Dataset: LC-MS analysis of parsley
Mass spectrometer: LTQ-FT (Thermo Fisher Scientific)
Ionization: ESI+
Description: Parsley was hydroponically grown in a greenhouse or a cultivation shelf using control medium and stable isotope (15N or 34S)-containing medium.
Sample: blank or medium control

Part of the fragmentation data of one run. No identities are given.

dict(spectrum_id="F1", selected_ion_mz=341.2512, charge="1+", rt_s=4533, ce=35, peaks=[
    (121.006,4),
    (135.086,3),
    (149.106,3),
    (217.110,2),
    (305.330,3),
    (323.280,100)
])

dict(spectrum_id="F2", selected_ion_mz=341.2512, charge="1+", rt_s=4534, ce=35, peaks=[
    (307.365,5),
    (325.304,100)
])

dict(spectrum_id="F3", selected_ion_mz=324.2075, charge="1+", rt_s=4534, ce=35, peaks=[
    (212.162,3),
    (268.137,100)
])

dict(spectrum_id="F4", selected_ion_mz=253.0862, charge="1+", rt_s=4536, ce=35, peaks=[
    (103.011,2),
    (128.990,8),
    (150.995,100),
    (164.997,3),
    (167.146,3),
    (179.109,3),
    (195.118,3),
    (197.088,5),
    (211.019,3),
    (217.189,7),
    (225.091,13),
    (232.239,2),
    (235.224,16),
    (238.116,14)
])

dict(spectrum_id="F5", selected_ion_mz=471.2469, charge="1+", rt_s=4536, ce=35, peaks=[
    (176.859,14),
    (194.946,2),
    (217.980,55),
    (219.069,2),
    (247.874,5),
    (261.712,3),
    (290.016,4),
    (357.000,2),
    (381.231,2),
    (384.201,8),
    (415.369,3),
    (425.320,4),
    (429.478,4),
    (430.243,100),
    (441.344,3),
    (446.689,4),
    (447.311,4),
    (448.003,16),
    (455.109,2),
    (459.866,3),
    (461.470,4)
])

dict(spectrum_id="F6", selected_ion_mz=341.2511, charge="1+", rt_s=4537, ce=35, peaks=[
    (120.976,3),
    (135.067,4),
    (147.052,2),
    (149.096,2),
    (247.278,5),
    (305.307,4),
    (323.259,100)
])

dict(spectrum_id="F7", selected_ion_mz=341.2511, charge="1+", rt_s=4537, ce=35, peaks=[
    (307.255,3),
    (325.291,100)
])

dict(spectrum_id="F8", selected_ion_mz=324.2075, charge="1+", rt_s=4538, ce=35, peaks=[
    (212.123,4),
    (268.153,100)
])

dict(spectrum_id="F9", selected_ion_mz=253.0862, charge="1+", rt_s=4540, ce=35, peaks=[
    (95.045,2),
    (108.994,3),
    (123.114,3),
    (129.001,10),
    (150.960,100),
    (151.862,3),
    (179.157,6),
    (185.074,5),
    (193.946,2),
    (197.162,4),
    (207.103,5),
    (211.158,5),
    (217.213,8),
    (225.254,11),
    (235.273,23),
    (238.080,15)
])

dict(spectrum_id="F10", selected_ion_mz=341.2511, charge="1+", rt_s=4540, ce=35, peaks=[
    (307.360,3),
    (325.296,100)
])

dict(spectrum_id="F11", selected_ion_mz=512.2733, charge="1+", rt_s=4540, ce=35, peaks=[
    (183.077,26),
    (259.169,31),
    (333.278,28),
    (335.169,28),
    (381.137,44),
    (426.923,26),
    (465.686,23),
    (475.707,86),
    (482.419,31),
    (493.379,97),
    (494.347,100),
    (498.506,47),
    (499.333,49),
    (502.738,38)
])

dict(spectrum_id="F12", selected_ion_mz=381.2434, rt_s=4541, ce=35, peaks=[
    (151.099,3),
    (225.253,4),
    (305.164,6),
    (305.810,3),
    (309.326,4),
    (323.306,4),
    (340.062,3),
    (345.393,4),
    (363.303,100),
    (377.117,3)
])

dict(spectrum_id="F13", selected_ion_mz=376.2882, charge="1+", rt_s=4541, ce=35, peaks=[
    (139.129,10),
    (168.218,18),
    (213.113,17),
    (219.991,15),
    (271.186,12),
    (277.256,15),
    (312.766,16),
    (316.284,15),
    (327.121,44),
    (329.201,10),
    (330.112,29),
    (335.241,19),
    (340.157,10),
    (342.104,13),
    (345.004,8),
    (346.328,8),
    (354.204,12),
    (356.369,10),
    (358.140,100),
    (359.135,94),
    (367.243,15)
])

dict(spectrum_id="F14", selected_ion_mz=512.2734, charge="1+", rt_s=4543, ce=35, peaks=[
    (194.156,11),
    (270.266,21),
    (322.285,10),
    (355.258,12),
    (369.405,10),
    (372.072,12),
    (393.266,12),
    (419.481,11),
    (440.411,10),
    (454.204,12),
    (458.259,10),
    (465.545,18),
    (474.741,22),
    (478.081,16),
    (488.155,29),
    (488.827,18),
    (491.406,13),
    (493.503,26),
    (494.396,100),
    (495.217,42),
    (497.459,21),
    (502.893,12)
])

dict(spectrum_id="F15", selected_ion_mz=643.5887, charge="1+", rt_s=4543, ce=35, peaks=[
    (245.170,13),
    (335.769,23),
    (349.132,25),
    (362.961,15),
    (396.693,18),
    (397.773,15),
    (444.532,16),
    (465.270,15),
    (544.128,19),
    (545.212,7),
    (562.345,16),
    (563.036,18),
    (583.767,21),
    (601.680,74),
    (602.891,9),
    (607.188,58),
    (615.186,15),
    (621.196,38),
    (625.302,100),
    (626.361,16)
])

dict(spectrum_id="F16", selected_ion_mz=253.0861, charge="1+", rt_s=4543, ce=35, peaks=[
    (129.150,4),
    (150.978,100),
    (152.042,48),
    (157.153,4),
    (178.906,4),
    (180.109,7),
    (182.980,3),
    (185.055,12),
    (186.079,5),
    (197.246,8),
    (198.108,8),
    (199.235,4),
    (210.004,8),
    (210.826,6),
    (213.063,11),
    (225.096,7),
    (226.071,39),
    (235.211,19),
    (236.169,18),
    (238.209,20),
    (239.048,15),
    (251.198,8)
])

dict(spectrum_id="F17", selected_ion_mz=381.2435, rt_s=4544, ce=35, peaks=[
    (149.900,3),
    (241.248,2),
    (267.256,4),
    (279.293,3),
    (319.373,3),
    (322.995,2),
    (335.272,5),
    (339.785,12),
    (341.281,2),
    (359.264,3),
    (362.721,18),
    (363.352,100),
    (372.240,4)
])

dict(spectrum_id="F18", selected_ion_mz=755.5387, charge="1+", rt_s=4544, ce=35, peaks=[
    (300.982,43),
    (370.942,43),
    (400.743,53),
    (481.567,48),
    (645.172,87),
    (657.428,43),
    (667.405,100),
    (702.130,48),
    (712.399,63),
    (713.806,68),
    (714.470,92),
    (727.796,58)
])

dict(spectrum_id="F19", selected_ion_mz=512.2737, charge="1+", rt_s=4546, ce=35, peaks=[
    (217.245,32),
    (273.767,25),
    (360.018,47),
    (401.124,31),
    (402.845,31),
    (421.988,28),
    (435.107,52),
    (438.990,31),
    (466.977,28),
    (471.053,65),
    (479.327,41),
    (489.312,100),
    (494.528,87),
    (504.335,63)
])

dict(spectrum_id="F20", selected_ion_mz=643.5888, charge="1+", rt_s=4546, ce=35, peaks=[
    (551.678,18),
    (561.788,59),
    (562.911,47),
    (586.017,51),
    (589.191,27),
    (608.414,48),
    (625.356,100),
    (626.246,36),
    (634.302,49)
])

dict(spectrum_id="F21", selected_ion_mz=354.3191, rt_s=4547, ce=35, peaks=[
    (313.222,100),
    (331.121,61),
    (336.296,18)
])

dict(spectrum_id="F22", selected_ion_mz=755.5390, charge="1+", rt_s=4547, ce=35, peaks=[
    (346.139,26),
    (419.412,26),
    (444.488,31),
    (569.222,35),
    (592.489,43),
    (602.340,24),
    (633.621,28),
    (701.617,19),
    (723.522,58),
    (736.240,21),
    (737.167,100),
    (746.498,40)
])

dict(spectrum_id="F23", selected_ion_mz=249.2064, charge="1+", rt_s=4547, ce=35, peaks=[
    (101.015,6),
    (114.931,28),
    (116.968,13),
    (158.917,3),
    (172.970,100),
    (175.125,6),
    (189.051,3),
    (190.995,5),
    (193.173,5),
    (203.134,5),
    (204.000,2),
    (231.034,20)
])

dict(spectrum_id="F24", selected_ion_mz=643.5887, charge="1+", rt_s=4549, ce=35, peaks=[
    (231.041,42),
    (305.348,31),
    (309.075,29),
    (339.113,31),
    (561.197,27),
    (596.984,100),
    (616.792,33),
    (625.643,55),
    (628.954,24),
    (634.715,42)
])

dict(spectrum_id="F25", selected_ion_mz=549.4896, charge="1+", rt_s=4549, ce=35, peaks=[
    (236.216,25),
    (283.200,23),
    (293.111,23),
    (309.285,56),
    (313.064,49),
    (339.330,23),
    (365.039,37),
    (393.461,37),
    (419.474,23),
    (492.710,30),
    (495.440,25),
    (500.963,28),
    (503.327,25),
    (506.335,41),
    (508.148,49),
    (513.069,31),
    (517.924,28),
    (525.545,30),
    (530.748,87),
    (531.407,79),
    (532.349,100),
    (539.920,32)
])

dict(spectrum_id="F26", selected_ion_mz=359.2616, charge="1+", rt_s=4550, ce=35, peaks=[
    (135.033,4),
    (219.015,3),
    (247.259,3),
    (251.273,17),
    (296.346,3),
    (310.148,3),
    (313.309,5),
    (318.083,4),
    (323.217,9),
    (331.087,3),
    (338.364,3),
    (341.308,100)
])

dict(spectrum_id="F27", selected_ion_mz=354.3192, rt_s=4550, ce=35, peaks=[
    (295.274,9),
    (313.264,100),
    (331.127,42),
    (336.335,16)
])

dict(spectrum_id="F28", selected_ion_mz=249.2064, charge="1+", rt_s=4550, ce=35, peaks=[
    (100.910,4),
    (114.895,34),
    (117.067,9),
    (165.019,4),
    (173.037,100),
    (175.128,11),
    (193.132,4),
    (208.073,3),
    (227.939,4),
    (231.180,21)
])

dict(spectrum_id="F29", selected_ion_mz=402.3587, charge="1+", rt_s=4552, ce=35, peaks=[
    (283.281,100)
])

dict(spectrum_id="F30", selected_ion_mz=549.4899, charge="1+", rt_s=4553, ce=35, peaks=[
    (237.125,7),
    (254.738,11),
    (310.835,21),
    (313.311,30),
    (343.383,8),
    (426.660,10),
    (445.208,10),
    (455.460,9),
    (492.375,11),
    (503.469,21),
    (504.330,40),
    (508.299,10),
    (521.212,21),
    (531.334,100),
    (532.174,50),
    (539.840,25),
    (543.511,12)
])

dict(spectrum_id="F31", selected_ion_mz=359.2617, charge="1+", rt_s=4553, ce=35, peaks=[
    (105.988,3),
    (132.904,3),
    (165.030,2),
    (265.321,3),
    (298.246,3),
    (323.352,8),
    (331.404,2),
    (341.385,100),
    (349.704,4)
])

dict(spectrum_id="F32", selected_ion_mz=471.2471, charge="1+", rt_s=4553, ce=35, peaks=[
    (176.901,7),
    (194.805,4),
    (217.982,14),
    (218.893,45),
    (228.055,5),
    (249.956,5),
    (266.124,5),
    (340.824,10),
    (360.321,6),
    (380.180,4),
    (385.878,10),
    (426.098,16),
    (427.172,5),
    (430.074,35),
    (431.215,100),
    (436.058,6),
    (446.866,5),
    (447.987,15),
    (449.008,7),
    (453.512,8),
    (454.180,37),
    (455.269,14)
])

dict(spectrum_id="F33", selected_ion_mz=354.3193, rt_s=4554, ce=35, peaks=[
    (295.207,9),
    (313.183,100),
    (331.157,49),
    (336.372,17)
])

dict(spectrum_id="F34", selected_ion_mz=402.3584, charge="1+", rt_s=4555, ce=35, peaks=[
    (283.296,100)
])

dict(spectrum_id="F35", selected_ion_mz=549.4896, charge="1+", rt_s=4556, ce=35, peaks=[
    (239.115,11),
    (260.759,12),
    (265.300,17),
    (283.741,7),
    (285.124,10),
    (297.038,5),
    (309.361,51),
    (335.912,10),
    (437.342,9),
    (448.019,9),
    (451.379,15),
    (489.497,10),
    (503.334,22),
    (505.547,20),
    (508.236,25),
    (512.545,13),
    (519.807,16),
    (531.075,100),
    (531.928,24),
    (541.003,52)
])

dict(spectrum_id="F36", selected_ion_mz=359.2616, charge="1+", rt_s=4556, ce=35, peaks=[
    (229.161,3),
    (251.282,30),
    (265.255,5),
    (296.288,6),
    (299.370,5),
    (313.326,3),
    (317.911,5),
    (323.178,6),
    (341.342,100),
    (349.854,6)
])

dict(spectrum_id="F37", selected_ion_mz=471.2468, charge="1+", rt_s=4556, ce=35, peaks=[
    (188.224,8),
    (217.953,71),
    (219.055,36),
    (234.096,6),
    (253.138,5),
    (333.775,6),
    (340.158,4),
    (342.271,4),
    (361.355,6),
    (412.233,5),
    (413.237,12),
    (426.235,6),
    (430.181,47),
    (431.247,100),
    (435.369,6),
    (436.397,7),
    (446.508,5),
    (448.780,4),
    (453.365,12),
    (454.320,16),
    (455.534,8),
    (462.657,10)
])

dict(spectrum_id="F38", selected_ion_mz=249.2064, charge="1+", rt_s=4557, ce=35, peaks=[
    (114.933,30),
    (116.984,10),
    (132.918,3),
    (173.080,100),
    (175.066,8),
    (191.200,3),
    (207.986,3),
    (221.259,8),
    (231.219,14)
])

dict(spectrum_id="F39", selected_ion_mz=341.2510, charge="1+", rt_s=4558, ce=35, peaks=[
    (120.988,3),
    (135.107,4),
    (147.022,2),
    (149.093,2),
    (161.034,2),
    (245.269,2),
    (305.250,3),
    (312.352,2),
    (323.280,100)
])

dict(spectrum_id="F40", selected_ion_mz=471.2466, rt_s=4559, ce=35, peaks=[
    (176.828,8),
    (217.972,44),
    (220.080,6),
    (221.276,2),
    (247.939,2),
    (313.178,2),
    (384.074,8),
    (430.125,100),
    (446.939,8),
    (447.874,21),
    (453.347,5)
])

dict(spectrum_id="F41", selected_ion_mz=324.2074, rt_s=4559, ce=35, peaks=[
    (212.098,3),
    (268.156,100)
])

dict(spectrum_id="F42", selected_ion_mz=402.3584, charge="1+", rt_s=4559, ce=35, peaks=[
    (283.295,100)
])

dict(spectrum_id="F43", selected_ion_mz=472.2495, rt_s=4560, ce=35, peaks=[
    (172.903,5),
    (194.933,7),
    (217.954,42),
    (219.008,17),
    (245.721,4),
    (262.971,8),
    (338.684,5),
    (350.397,5),
    (380.387,10),
    (383.334,11),
    (385.338,3),
    (400.128,8),
    (413.066,5),
    (425.698,9),
    (428.336,4),
    (430.082,48),
    (431.138,100),
    (433.845,5),
    (448.742,29),
    (454.145,9),
    (463.282,6),
    (463.906,9)
])

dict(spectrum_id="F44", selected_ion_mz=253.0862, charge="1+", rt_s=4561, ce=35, peaks=[
    (123.038,2),
    (128.920,12),
    (150.955,100),
    (152.062,2),
    (167.116,2),
    (169.127,5),
    (179.195,4),
    (195.121,3),
    (197.120,5),
    (207.224,5),
    (211.181,5),
    (217.133,9),
    (225.135,16),
    (235.098,30),
    (238.167,20),
    (239.077,3)
])

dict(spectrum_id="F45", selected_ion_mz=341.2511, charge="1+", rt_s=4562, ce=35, peaks=[
    (135.106,4),
    (149.155,2),
    (161.022,2),
    (247.306,4),
    (305.370,2),
    (323.265,100)
])

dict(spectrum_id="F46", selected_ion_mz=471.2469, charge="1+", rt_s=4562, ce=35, peaks=[
    (176.939,13),
    (217.973,48),
    (219.194,7),
    (219.967,2),
    (221.159,4),
    (275.818,4),
    (344.141,3),
    (430.136,100),
    (439.872,2),
    (447.043,16),
    (447.837,13),
    (448.756,3),
    (452.358,5),
    (453.318,6)
])

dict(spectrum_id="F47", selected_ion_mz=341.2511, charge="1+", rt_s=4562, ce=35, peaks=[
    (307.297,4),
    (325.383,100)
])

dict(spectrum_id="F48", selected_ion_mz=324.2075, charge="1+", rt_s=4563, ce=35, peaks=[
    (212.056,3),
    (268.135,100)
])

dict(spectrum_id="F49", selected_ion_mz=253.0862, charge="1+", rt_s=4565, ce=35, peaks=[
    (107.029,3),
    (129.006,11),
    (151.046,100),
    (151.951,3),
    (167.217,3),
    (171.147,2),
    (175.166,3),
    (179.057,3),
    (189.011,2),
    (194.963,4),
    (197.190,4),
    (211.064,5),
    (217.173,4),
    (225.175,15),
    (235.148,25),
    (238.059,20)
])

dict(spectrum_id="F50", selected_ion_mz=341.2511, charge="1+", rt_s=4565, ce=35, peaks=[
    (121.027,3),
    (135.124,3),
    (146.972,2),
    (305.316,3),
    (323.273,100)
])

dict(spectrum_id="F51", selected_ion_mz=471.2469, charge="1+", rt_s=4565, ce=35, peaks=[
    (176.821,8),
    (217.915,44),
    (220.074,3),
    (221.038,3),
    (242.087,2),
    (247.879,4),
    (384.383,5),
    (428.198,2),
    (430.197,100),
    (447.081,11),
    (447.878,21),
    (452.523,3),
    (453.415,5)
])

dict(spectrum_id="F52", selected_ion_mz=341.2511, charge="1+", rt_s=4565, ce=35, peaks=[
    (307.360,4),
    (325.370,100)
])

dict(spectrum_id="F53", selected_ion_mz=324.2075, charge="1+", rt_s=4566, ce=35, peaks=[
    (212.045,3),
    (268.104,100)
])

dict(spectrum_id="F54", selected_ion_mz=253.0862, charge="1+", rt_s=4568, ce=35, peaks=[
    (103.101,2),
    (129.085,13),
    (150.976,100),
    (151.835,3),
    (167.088,3),
    (169.028,4),
    (177.100,4),
    (179.055,5),
    (182.950,2),
    (185.077,6),
    (195.219,4),
    (197.023,10),
    (211.126,4),
    (211.983,2),
    (217.201,9),
    (225.145,21),
    (238.134,21),
    (243.271,2)
])

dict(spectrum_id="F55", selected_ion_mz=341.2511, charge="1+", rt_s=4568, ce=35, peaks=[
    (307.348,4),
    (325.365,100)
])

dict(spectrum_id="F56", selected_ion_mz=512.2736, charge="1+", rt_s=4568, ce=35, peaks=[
    (183.096,22),
    (227.923,17),
    (241.161,27),
    (268.920,15),
    (312.673,47),
    (334.029,21),
    (368.288,33),
    (406.204,20),
    (412.256,15),
    (422.417,21),
    (424.017,12),
    (429.326,13),
    (466.167,60),
    (468.563,38),
    (472.516,24),
    (476.234,17),
    (478.101,22),
    (483.355,47),
    (484.667,32),
    (492.889,35),
    (494.414,100),
    (502.825,84)
])

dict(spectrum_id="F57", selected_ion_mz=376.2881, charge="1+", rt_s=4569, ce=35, peaks=[
    (119.003,10),
    (120.865,7),
    (163.138,7),
    (167.134,8),
    (195.112,6),
    (197.056,6),
    (221.139,5),
    (289.913,8),
    (316.111,11),
    (327.272,40),
    (330.252,8),
    (334.929,57),
    (341.407,70),
    (352.902,10),
    (354.065,7),
    (358.443,100),
    (359.362,21)
])

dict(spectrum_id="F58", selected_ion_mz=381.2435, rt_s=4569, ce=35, peaks=[
    (327.234,3),
    (336.062,2),
    (339.777,13),
    (345.211,2),
    (349.242,2),
    (353.830,2),
    (363.319,100),
    (364.047,2)
])

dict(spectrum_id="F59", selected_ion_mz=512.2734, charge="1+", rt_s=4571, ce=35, peaks=[
    (241.231,16),
    (275.909,11),
    (294.280,20),
    (315.206,12),
    (346.808,15),
    (379.441,14),
    (384.303,23),
    (385.837,13),
    (419.517,12),
    (429.061,11),
    (438.341,9),
    (467.651,22),
    (470.195,13),
    (474.029,19),
    (475.391,16),
    (476.368,24),
    (484.207,17),
    (488.809,14),
    (493.730,100),
    (494.504,45),
    (497.258,14),
    (503.443,14)
])

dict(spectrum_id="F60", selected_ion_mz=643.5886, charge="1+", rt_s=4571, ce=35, peaks=[
    (195.252,26),
    (252.839,36),
    (296.946,20),
    (352.406,18),
    (367.121,30),
    (447.367,24),
    (455.847,24),
    (469.046,22),
    (492.294,34),
    (494.789,27),
    (554.977,56),
    (561.897,50),
    (570.377,15),
    (572.549,32),
    (597.106,17),
    (620.366,37),
    (623.076,30),
    (625.338,100),
    (625.961,20),
    (633.713,32)
])

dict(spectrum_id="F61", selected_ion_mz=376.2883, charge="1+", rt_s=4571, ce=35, peaks=[
    (112.923,25),
    (114.974,17),
    (125.153,20),
    (137.174,17),
    (195.097,39),
    (238.074,12),
    (242.940,18),
    (299.055,12),
    (327.229,39),
    (330.056,13),
    (331.191,15),
    (335.061,83),
    (341.372,89),
    (348.056,22),
    (355.818,18),
    (357.254,14),
    (359.399,100),
    (364.117,18),
    (368.299,20)
])

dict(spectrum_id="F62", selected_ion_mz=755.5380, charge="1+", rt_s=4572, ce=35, peaks=[
    (269.236,29),
    (376.109,21),
    (423.068,33),
    (482.821,21),
    (540.164,24),
    (608.740,24),
    (637.613,31),
    (653.119,35),
    (658.962,41),
    (667.459,100),
    (708.348,26),
    (709.604,33),
    (710.719,19),
    (719.662,64),
    (731.782,98),
    (737.035,97),
    (745.615,42)
])

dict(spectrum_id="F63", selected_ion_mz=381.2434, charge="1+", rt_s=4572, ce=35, peaks=[
    (240.286,2),
    (287.338,3),
    (293.247,2),
    (309.347,3),
    (317.339,2),
    (323.325,5),
    (338.416,3),
    (339.964,8),
    (345.209,2),
    (360.392,3),
    (363.197,100),
    (364.427,3),
    (372.048,4)
])
